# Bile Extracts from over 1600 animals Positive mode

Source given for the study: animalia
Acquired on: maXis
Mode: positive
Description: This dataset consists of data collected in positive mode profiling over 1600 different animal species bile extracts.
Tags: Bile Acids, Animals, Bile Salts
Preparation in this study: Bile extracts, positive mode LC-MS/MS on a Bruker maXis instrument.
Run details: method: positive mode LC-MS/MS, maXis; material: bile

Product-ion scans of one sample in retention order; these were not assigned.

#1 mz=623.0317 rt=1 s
mz,intensity
623.0319,94
558.0166,32
540.0070,100
477.9908,40
475.9934,25
455.9894,20
415.9718,15
413.9775,18
393.9695,25
331.9544,14

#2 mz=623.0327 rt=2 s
mz,intensity
623.0313,98
558.0179,36
540.0055,100
477.9881,37
475.9928,23
455.9863,22
415.9698,15
413.9793,17
393.9700,26
331.9534,13

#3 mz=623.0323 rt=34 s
mz,intensity
623.0319,100
558.0131,32
541.0100,12
540.0054,97
477.9883,35
475.9916,20
455.9857,19
415.9738,17
413.9757,14
393.9699,21

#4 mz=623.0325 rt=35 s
mz,intensity
623.0344,88
558.0178,35
541.0118,14
540.0068,100
477.9886,40
475.9943,26
455.9874,18
415.9706,16
413.9792,15
393.9693,27

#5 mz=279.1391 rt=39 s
mz,intensity
262.1229,13
198.1095,12
189.0075,6
151.0315,6
150.0249,18
149.0227,100
136.0788,16
121.0215,8
119.0435,6
116.0695,12

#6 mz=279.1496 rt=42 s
mz,intensity
247.0577,4
218.9308,5
216.1248,5
181.0913,5
150.0255,11
149.0236,100
141.0936,5
136.0659,17
116.0733,7
109.0434,5

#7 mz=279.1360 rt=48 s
mz,intensity
219.0537,4
216.0934,5
175.0864,5
150.0273,11
149.0241,100
136.0762,43
136.0511,6
122.0120,4
119.0510,16
116.0720,14

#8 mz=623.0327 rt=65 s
mz,intensity
623.0319,83
558.0189,36
541.0131,11
540.0055,100
477.9886,41
475.9951,24
455.9881,18
415.9696,13
413.9746,16
393.9688,23

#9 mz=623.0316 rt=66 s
mz,intensity
623.0319,88
558.0170,34
540.0061,100
477.9890,43
475.9922,22
455.9891,21
415.9727,14
413.9741,14
393.9686,26
331.9536,12

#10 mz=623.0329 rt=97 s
mz,intensity
623.0317,94
558.0186,35
540.0067,100
477.9909,43
475.9930,25
455.9866,21
415.9710,15
413.9769,15
393.9669,26
331.9498,15

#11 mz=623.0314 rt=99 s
mz,intensity
623.0328,96
558.0146,34
540.0054,100
477.9888,45
475.9938,27
455.9861,20
415.9715,15
413.9772,17
393.9675,27
331.9551,14

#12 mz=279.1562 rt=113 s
mz,intensity
260.8981,6
196.8896,5
150.0274,20
149.0250,100
122.0389,5
121.0289,16
109.0991,6

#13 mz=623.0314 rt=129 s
mz,intensity
623.0332,81
558.0162,32
541.0085,11
540.0067,100
477.9903,37
475.9929,24
455.9841,20
415.9689,13
413.9758,13
393.9697,24

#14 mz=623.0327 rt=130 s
mz,intensity
623.0319,80
558.0176,33
540.0061,100
477.9890,35
475.9927,23
455.9863,23
415.9698,13
413.9768,16
393.9702,23
331.9500,12

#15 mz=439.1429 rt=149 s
mz,intensity
439.1442,11
357.1562,4
335.1574,4
334.1520,9
333.1437,17
332.1393,100
314.1267,25
314.0625,4
249.0693,7
231.0547,9

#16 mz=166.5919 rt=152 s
mz,intensity
155.0607,45
150.0585,100
148.0384,52
139.1146,74
131.0667,47
107.0840,60

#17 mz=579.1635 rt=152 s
mz,intensity
339.2204,5
306.0971,6
303.0573,6
302.0790,12
302.0292,6
301.1313,7
301.0721,100
301.0009,10
300.9143,5
226.0280,10

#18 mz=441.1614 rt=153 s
mz,intensity
335.1575,15
335.1134,3
334.1545,100
334.0769,5
317.1479,3
316.1449,15
315.1457,8
314.1469,30
296.1355,11

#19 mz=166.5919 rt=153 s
mz,intensity
165.0844,42
155.0645,100
151.0371,39
150.0579,44
148.0474,52
139.1188,50
138.0602,35
136.0477,54
122.0331,43

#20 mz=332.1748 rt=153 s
mz,intensity
332.1751,100
330.1539,7
304.1465,5
276.1105,7
262.1090,14
261.1002,41
261.0519,6
221.0725,5
220.0664,20
219.0582,17

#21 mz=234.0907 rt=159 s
mz,intensity
231.0580,100
231.0033,22
209.0430,22
194.9371,18
187.0757,18
186.0682,18
181.0906,52
163.0610,62
139.0328,18

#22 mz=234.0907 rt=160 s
mz,intensity
232.0711,28
232.0392,19
231.0570,100
203.0536,15
183.0751,14
181.0911,99
166.9773,15
163.0633,19
141.0383,21
136.0630,16

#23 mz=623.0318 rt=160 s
mz,intensity
623.0322,100
558.0184,33
541.0084,12
540.0052,97
477.9881,36
475.9930,22
455.9867,21
415.9700,10
413.9801,12
393.9686,21

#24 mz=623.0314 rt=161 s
mz,intensity
623.0327,92
558.0169,38
540.0070,100
477.9885,38
475.9930,26
455.9836,20
415.9707,16
413.9753,19
393.9679,25
331.9549,15

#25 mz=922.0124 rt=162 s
mz,intensity
922.0128,100
789.9807,2
677.9810,2
643.9697,1
303.0710,2
302.0725,3
301.1444,1
301.0719,17
226.0233,1
108.0459,1

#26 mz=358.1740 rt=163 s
mz,intensity
358.1706,59
340.1625,17
316.1753,28
314.1892,56
287.1007,31
261.0849,19
245.1061,35
244.1141,17
243.1139,100
202.0686,18

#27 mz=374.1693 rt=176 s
mz,intensity
374.1686,100
357.1605,7
356.1579,29
332.1731,14
305.0956,7
303.0964,8
261.1050,19
261.0676,6
257.0904,17
233.0730,7

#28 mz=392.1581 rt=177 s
mz,intensity
392.1585,100
390.1402,17
374.1466,14
348.1763,13
334.1580,10
314.1510,4
299.1258,7
289.1034,12
262.0762,3
116.0722,3

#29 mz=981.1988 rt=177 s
mz,intensity
361.1740,22
360.1704,100
317.1779,4
316.1829,32

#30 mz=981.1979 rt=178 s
mz,intensity
362.1805,4
361.1695,22
360.1713,100
317.1788,9
316.1811,23

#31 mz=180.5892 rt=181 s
mz,intensity
175.0581,27
175.0280,15
164.0692,29
163.0676,100
155.0603,28
153.1379,15
148.0532,23
136.0571,19
134.0622,20
128.0431,16

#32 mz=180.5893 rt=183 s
mz,intensity
175.0691,25
175.0301,13
164.0641,8
163.0670,100
155.0632,21
154.0667,27
148.0560,29
140.0477,9
136.0565,41
135.0486,32

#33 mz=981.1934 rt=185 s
mz,intensity
362.1836,4
361.1714,20
360.1705,100
317.1819,6
316.1835,27

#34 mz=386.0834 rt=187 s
mz,intensity
327.0778,6
307.1227,12
306.1239,100
306.0592,7
304.0939,3
288.1155,15
287.1223,4
286.1207,9

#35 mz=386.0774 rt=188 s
mz,intensity
307.1240,13
306.1224,100
289.1159,3
288.1122,17
286.1158,10

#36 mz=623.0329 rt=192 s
mz,intensity
623.0332,91
558.0154,28
541.0109,11
540.0067,100
477.9898,42
475.9949,28
455.9866,20
415.9731,15
413.9753,16
393.9683,23

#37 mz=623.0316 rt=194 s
mz,intensity
623.0310,98
558.0154,32
541.0087,15
540.0051,100
477.9902,44
475.9920,27
455.9878,19
415.9724,14
413.9781,18
393.9681,28

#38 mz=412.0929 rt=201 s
mz,intensity
334.1432,3
333.1380,15
332.1375,100
315.1341,4
314.1299,17
231.0536,4

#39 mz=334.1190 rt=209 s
mz,intensity
334.1149,54
332.1377,100
332.0770,10
316.1029,11
314.1302,17
249.0667,14
235.0513,19
231.0570,22
230.0416,17
217.0448,9

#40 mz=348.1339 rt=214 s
mz,intensity
348.1317,100
346.1170,13
330.1198,18
328.1024,5
263.0859,4
248.0590,10
247.0534,5
235.0508,7
230.0493,16
217.0406,13

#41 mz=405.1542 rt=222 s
mz,intensity
405.1535,100
387.1492,18
339.2160,11
235.0548,16
217.0466,14
193.0842,24
151.0421,8
129.0612,9
115.0568,9
100.0775,11

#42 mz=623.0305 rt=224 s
mz,intensity
623.0318,91
558.0179,32
541.0098,11
540.0060,100
477.9895,38
475.9922,23
455.9864,16
415.9735,14
413.9783,13
393.9698,22

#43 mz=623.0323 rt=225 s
mz,intensity
623.0328,100
558.0156,30
541.0062,13
540.0049,99
477.9882,41
475.9930,24
455.9896,22
415.9732,15
413.9730,15
393.9687,28

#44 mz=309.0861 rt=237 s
mz,intensity
291.2032,6
281.0904,19
264.0820,23
263.0822,100
235.0817,12
208.0778,8
207.0886,14
206.0838,17
206.0500,10
180.0813,11

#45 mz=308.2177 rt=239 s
mz,intensity
308.2191,100
291.2095,16
290.2108,87
263.2120,4
263.0794,3
262.2187,22
206.1595,3
179.1308,15
136.0808,5
122.0567,4

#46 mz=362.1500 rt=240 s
mz,intensity
362.1511,100
344.1349,18
316.1732,6
248.0501,6
235.0505,11
230.0466,12
217.0395,5
163.0765,6
144.0627,6
100.0756,10

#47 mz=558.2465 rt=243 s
mz,intensity
558.2510,100
556.2145,5
522.2200,4
520.2407,5
504.2152,4
389.2011,6
335.2360,4
308.8593,5
226.0852,5
157.1057,5

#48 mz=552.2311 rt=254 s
mz,intensity
552.2321,100
536.2682,5
536.2336,4
535.2310,2
534.2178,7
532.2238,2
411.2595,3
411.2341,3
184.0710,3
148.0052,3

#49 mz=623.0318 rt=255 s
mz,intensity
623.0323,100
558.0164,30
541.0111,14
540.0059,88
477.9887,36
475.9917,20
455.9863,18
415.9717,12
413.9745,13
393.9711,18

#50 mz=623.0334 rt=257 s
mz,intensity
623.0327,100
558.0166,34
541.0074,13
540.0057,100
477.9879,39
475.9961,21
455.9865,20
415.9720,12
413.9772,14
393.9709,22

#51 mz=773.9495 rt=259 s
mz,intensity
516.2950,8
499.2891,7
498.2855,22
481.2784,13
480.2769,43
464.2682,9
463.2699,31
462.2659,100
338.2523,5
337.2512,18

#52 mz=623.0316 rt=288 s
mz,intensity
623.0306,100
558.0174,35
541.0045,14
540.0057,94
477.9889,43
475.9901,25
455.9850,21
415.9726,17
413.9751,17
393.9716,24

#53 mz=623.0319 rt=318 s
mz,intensity
623.0331,96
558.0167,41
540.0057,100
477.9909,43
475.9942,26
455.9888,19
415.9720,18
413.9783,16
393.9671,25
331.9543,18

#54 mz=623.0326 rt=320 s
mz,intensity
623.0322,95
558.0138,36
541.0098,16
540.0051,100
477.9868,40
475.9963,29
455.9886,20
413.9735,18
393.9674,29
331.9536,16

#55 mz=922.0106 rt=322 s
mz,intensity
922.0181,100
790.0038,5
789.9469,2
337.2816,3
301.1423,7
301.1112,2
268.1555,2
185.0767,3
184.0732,4
146.9820,3

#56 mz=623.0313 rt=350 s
mz,intensity
623.0312,98
558.0174,34
541.0132,15
540.0059,100
477.9912,41
475.9909,25
455.9868,23
415.9713,17
413.9754,13
393.9702,23

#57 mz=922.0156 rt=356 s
mz,intensity
922.0126,100
829.5070,3
808.5701,3
749.5126,3
302.1337,3
301.1344,11
256.8600,3
184.0665,7
146.9879,7
104.1084,6

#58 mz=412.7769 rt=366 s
mz,intensity
360.2095,13
355.2275,13
355.1854,9
338.2053,13
337.2065,100
337.1076,7
319.1880,18
184.0726,10
181.0283,11
163.0107,19

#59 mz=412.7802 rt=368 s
mz,intensity
377.2502,9
359.2563,8
355.2045,9
339.2216,8
338.2118,26
337.2036,100
337.1260,8
319.1977,21
216.9753,10
184.0772,10

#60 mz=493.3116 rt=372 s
mz,intensity
493.3110,100
381.1974,4
373.0816,3
313.2777,3
243.1237,5
184.0735,23
171.0609,3
156.0777,3
124.9902,3
104.1022,5

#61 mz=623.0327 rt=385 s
mz,intensity
623.0320,94
558.0187,39
541.0097,18
540.0032,100
477.9867,43
475.9933,33
455.9852,28
415.9686,22
413.9796,22
393.9715,26

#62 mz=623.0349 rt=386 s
mz,intensity
623.0317,100
558.0168,38
541.0138,12
540.0085,97
477.9874,36
475.9934,24
455.9863,19
415.9722,13
413.9788,18
393.9707,23

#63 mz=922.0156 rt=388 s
mz,intensity
922.0215,100
809.5585,8
808.5845,14
749.4853,6
625.5515,6
337.2615,6
301.1396,38
184.0688,32
184.0437,8
146.9795,27

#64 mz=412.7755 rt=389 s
mz,intensity
360.2260,7
359.2372,9
355.2148,14
338.2067,27
337.2034,100
320.2073,5
319.2018,18
216.9781,5
184.0742,19
163.0165,12

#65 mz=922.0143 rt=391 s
mz,intensity
922.0124,100
809.5530,5
808.5417,7
749.4800,6
625.5000,7
506.3645,5
325.0056,6
301.1379,22
184.0733,23
146.9786,12

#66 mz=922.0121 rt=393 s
mz,intensity
922.0144,100
808.5724,20
789.9905,7
749.4982,9
337.2786,5
302.1399,6
301.1441,16
301.0916,5
184.0726,16
146.9904,6

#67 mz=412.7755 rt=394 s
mz,intensity
359.2330,7
355.2137,8
341.2430,10
339.2166,7
338.2077,24
337.2043,100
337.1252,6
319.1938,17
163.0165,8
124.9988,5

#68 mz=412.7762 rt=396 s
mz,intensity
360.2217,8
355.2211,10
341.2333,8
339.1985,9
338.2066,26
337.2016,100
319.1916,21
184.0746,25
163.0067,7
125.0014,19

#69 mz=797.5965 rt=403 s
mz,intensity
786.5944,8
782.5473,5
750.5106,5
749.5153,11
625.4999,6
601.5156,4
222.0223,4
185.0735,5
184.0732,100
146.9828,14

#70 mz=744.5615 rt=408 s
mz,intensity
605.5264,15
604.5407,20
603.5199,48
603.4445,12
341.2975,9
325.3065,9
306.2697,9
185.0706,10
185.0359,10
184.0737,100

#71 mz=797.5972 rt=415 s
mz,intensity
787.6074,7
786.5906,12
782.5578,5
749.5164,8
749.4550,5
625.5127,13
599.4918,6
185.0727,7
184.0722,100
146.9819,11

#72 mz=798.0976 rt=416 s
mz,intensity
787.6144,6
786.6003,10
782.5758,6
750.5118,5
749.5107,10
626.5197,5
625.5178,7
185.0735,7
184.0717,100
146.9827,9

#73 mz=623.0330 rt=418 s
mz,intensity
623.0324,99
558.0168,37
540.0061,100
477.9868,38
475.9974,22
455.9881,19
415.9688,17
393.9692,19
351.9633,15
331.9514,16

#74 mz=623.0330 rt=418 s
mz,intensity
623.0308,80
558.0170,32
540.0049,100
477.9923,39
475.9907,26
455.9880,16
415.9669,13
413.9802,17
393.9701,20
331.9532,13

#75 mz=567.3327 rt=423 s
mz,intensity
553.3072,16
531.2987,16
504.3372,20
495.2588,15
479.3017,16
419.2045,15
277.2178,20
217.0129,15
184.0734,100
177.1117,23

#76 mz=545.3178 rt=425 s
mz,intensity
545.3140,100
507.3655,11
506.3540,38
335.1614,37
334.1679,9
333.1707,14
329.2029,10
311.1950,12
184.0721,24
140.0667,9

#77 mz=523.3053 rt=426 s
mz,intensity
523.3076,100
521.3102,6
341.3039,37
341.2667,9
339.2902,6
337.1897,7
234.1796,6
184.0725,37
155.0123,10
104.1039,9

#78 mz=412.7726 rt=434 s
mz,intensity
411.2010,6
359.2401,11
355.2188,7
338.1985,14
337.2032,100
320.1906,8
319.1996,21
184.0684,19
181.0236,9
163.0161,8

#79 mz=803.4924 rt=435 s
mz,intensity
803.4922,100
749.5123,13
625.5214,19
623.5049,6
603.5399,14
601.5174,6
185.0783,11
184.0719,66
164.9928,7
146.9807,43

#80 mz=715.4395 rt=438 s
mz,intensity
715.4383,100
185.0780,2
184.0723,56

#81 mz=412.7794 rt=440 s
mz,intensity
359.2418,15
355.2072,13
341.2319,8
340.2243,7
338.1995,26
337.2032,100
319.1804,11
184.0711,18
184.0456,8
163.0190,21

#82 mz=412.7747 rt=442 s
mz,intensity
359.2403,8
355.2232,9
338.2068,36
337.2022,100
319.1920,16
313.2400,7
216.9842,8
184.0755,22
163.0158,17
124.9988,11

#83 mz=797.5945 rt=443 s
mz,intensity
787.6085,5
786.5923,9
782.5848,4
780.5428,4
750.5135,6
749.5147,7
625.5090,6
185.0743,7
184.0729,100
146.9835,11

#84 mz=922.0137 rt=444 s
mz,intensity
922.0144,100
809.5841,15
809.5142,8
808.5879,14
749.5325,14
723.4941,8
625.4864,11
185.0696,9
184.0724,41
146.9818,32

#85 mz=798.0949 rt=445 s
mz,intensity
787.6099,6
786.5984,10
783.5686,4
782.5676,6
749.5040,11
625.5138,6
599.4914,4
185.0797,6
184.0727,100
146.9811,10

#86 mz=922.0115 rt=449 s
mz,intensity
922.0101,100
809.5959,20
808.5894,25
808.5342,14
782.5781,12
749.5252,10
723.5075,7
625.4930,12
184.0712,22
146.9811,36

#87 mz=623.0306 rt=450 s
mz,intensity
623.0319,80
558.0199,30
540.0041,100
477.9914,34
475.9890,24
455.9948,16
413.9776,14
393.9685,24
331.9503,11
184.0717,10

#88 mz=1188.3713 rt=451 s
mz,intensity
810.5792,22
809.5802,51
808.5881,100
808.4729,17
787.6115,27
786.6047,55
782.5450,25
781.5315,15
780.5367,17
184.0715,77

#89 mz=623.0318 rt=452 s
mz,intensity
623.0330,100
558.0190,21
540.0054,88
477.9905,37
475.9973,23
455.9872,20
415.9733,16
413.9773,15
393.9705,25
331.9529,14

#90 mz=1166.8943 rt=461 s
mz,intensity
810.5905,14
809.5870,47
808.5833,100
750.5165,9
749.5089,21
626.5186,5
625.5140,8
184.0747,4
146.9815,8

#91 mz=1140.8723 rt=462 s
mz,intensity
784.5716,15
783.5702,48
782.5667,100
781.5527,15
780.5500,32
724.4968,11
723.4926,24
721.4741,8
599.4996,12
146.9810,15

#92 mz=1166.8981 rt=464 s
mz,intensity
810.5917,14
809.5878,48
808.5823,100
750.5148,10
749.5117,20
626.5232,4
625.5172,10
146.9825,8

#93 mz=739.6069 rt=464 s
mz,intensity
382.2991,22
381.2945,100
184.0760,11

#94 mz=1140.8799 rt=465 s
mz,intensity
809.5926,12
808.5885,18
784.5729,12
783.5670,52
782.5638,100
781.5617,15
780.5497,31
723.4976,26
184.0726,12
146.9807,20

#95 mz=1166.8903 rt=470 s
mz,intensity
810.5851,16
809.5894,70
809.4858,10
808.5812,100
782.5645,10
750.5385,11
749.5037,23
625.5132,16
184.0732,41
146.9782,11

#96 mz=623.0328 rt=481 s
mz,intensity
623.0324,75
558.0137,34
540.0037,100
477.9852,43
475.9894,22
455.9893,26
415.9756,11
413.9771,22
393.9658,28
331.9526,11

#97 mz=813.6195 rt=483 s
mz,intensity
810.5928,4
809.5807,7
751.5201,4
750.5098,6
627.5190,6
626.5178,10
604.5348,6
185.0756,7
184.0721,100
146.9812,19

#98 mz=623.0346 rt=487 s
mz,intensity
623.0287,100
558.0121,22
540.0026,95
539.9233,15
477.9859,35
475.9945,29
455.9949,13
415.9702,14
393.9653,20
351.9586,12

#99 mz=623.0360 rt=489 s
mz,intensity
558.0176,42
541.0054,20
540.0042,100
477.9864,48
475.9923,26
455.9899,27
415.9702,16
413.9728,17
393.9674,28
351.9561,17

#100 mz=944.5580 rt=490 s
mz,intensity
810.5957,15
809.5833,37
809.5247,14
808.5844,100
750.5012,23
749.5119,19
625.5278,36
625.4869,22
184.0758,22
146.9795,47
